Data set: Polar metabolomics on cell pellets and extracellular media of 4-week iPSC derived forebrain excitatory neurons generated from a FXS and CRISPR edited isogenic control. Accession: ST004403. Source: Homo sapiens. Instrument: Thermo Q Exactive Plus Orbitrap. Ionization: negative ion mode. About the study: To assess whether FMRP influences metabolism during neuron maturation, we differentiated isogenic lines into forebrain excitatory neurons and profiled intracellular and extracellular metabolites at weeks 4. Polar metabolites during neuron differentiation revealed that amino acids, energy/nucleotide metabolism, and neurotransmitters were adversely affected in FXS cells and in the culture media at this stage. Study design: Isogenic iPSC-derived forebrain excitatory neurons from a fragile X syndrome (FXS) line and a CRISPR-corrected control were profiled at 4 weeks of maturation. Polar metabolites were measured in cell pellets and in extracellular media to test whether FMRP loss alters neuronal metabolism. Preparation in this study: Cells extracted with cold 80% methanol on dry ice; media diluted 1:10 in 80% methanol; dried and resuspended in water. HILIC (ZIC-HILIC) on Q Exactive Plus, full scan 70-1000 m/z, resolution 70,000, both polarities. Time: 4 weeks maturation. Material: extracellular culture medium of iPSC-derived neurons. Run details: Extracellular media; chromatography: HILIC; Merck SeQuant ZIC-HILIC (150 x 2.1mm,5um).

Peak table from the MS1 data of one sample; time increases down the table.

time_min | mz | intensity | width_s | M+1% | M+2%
15.56 | 216.052 | 1.4e5 | 12 | - | -
15.56 | 208.072 | 1.4e5 | 7 | - | -
15.56 | 239.069 | 1.4e5 | 6 | - | -
15.56 | 231.100 | 1.4e5 | 6 | - | -
15.56 | 195.052 | 1.3e5 | 12 | - | -
15.56 | 154.025 | 1.3e5 | 9 | - | -
15.56 | 152.082 | 1.2e5 | 16 | - | -
15.56 | 256.095 | 1.1e5 | 6 | - | -
15.56 | 96.019 | 1.1e5 | 7 | - | -
15.56 | 254.919 | 1.1e5 | 30 | - | -
15.56 | 229.109 | 1.0e5 | 4 | - | -
15.56 | 262.095 | 1.0e5 | 6 | - | -
15.56 | 233.068 | 1.0e5 | 6 | - | -
15.56 | 260.079 | 1.0e5 | 6 | - | -
15.56 | 296.127 | 9.5e4 | 6 | - | -
15.56 | 240.100 | 9.4e4 | 6 | - | -
15.56 | 234.063 | 9.3e4 | 6 | - | -
15.56 | 195.088 | 9.2e4 | 7 | - | -
15.56 | 300.122 | 8.4e4 | 4 | - | -
15.58 | 94.992 | 5.2e5 | 112 | - | -
15.63 | 220.084 | 1.9e5 | 3 | - | -
15.63 | 250.948 | 1.2e5 | 91 | - | -
15.63 | 262.095 | 9.3e4 | 4 | - | -
15.63 | 139.061 | 8.6e4 | 9 | - | -
15.70 | 117.019 | 2.2e5 | 4 | - | -
15.70 | 127.014 | 9.3e4 | 7 | - | -
15.82 | 180.957 | 2.3e5 | 189 | - | -
15.85 | 262.908 | 9.0e4 | 45 | - | -
15.90 | 117.020 | 1.5e5 | 13 | - | -
15.90 | 232.084 | 1.3e5 | 6 | 4 | -
15.90 | 192.077 | 8.9e4 | 13 | - | -
15.90 | 115.029 | 8.8e4 | 13 | - | -
15.90 | 97.003 | 8.4e4 | 12 | - | -
15.97 | 246.930 | 1.4e5 | 52 | - | -
16.02 | 286.923 | 1.1e5 | 45 | - | -
16.09 | 76.969 | 4.4e5 | 17 | - | -
16.09 | 136.050 | 2.8e5 | 4 | - | -
16.12 | 131.035 | 2.6e5 | 7 | - | -
16.12 | 114.018 | 9.7e4 | 9 | - | -
16.21 | 178.933 | 9.9e4 | 44 | - | -
16.26 | 195.905 | 4.0e5 | 25 | - | -
16.26 | 131.035 | 3.8e5 | 7 | - | -
16.26 | 272.884 | 2.3e5 | 25 | - | -
16.26 | 244.906 | 1.4e5 | 45 | - | -
16.26 | 192.911 | 1.3e5 | 25 | - | -
16.29 | 114.018 | 1.0e5 | 12 | - | -
16.29 | 196.903 | 9.7e4 | 26 | - | -
16.36 | 350.870 | 1.0e5 | 29 | - | -
16.36 | 310.878 | 9.9e4 | 28 | - | -
16.36 | 416.842 | 9.2e4 | 15 | - | -
16.38 | 122.966 | 3.0e5 | 57 | - | -
16.41 | 144.974 | 4.3e5 | 7 | - | -
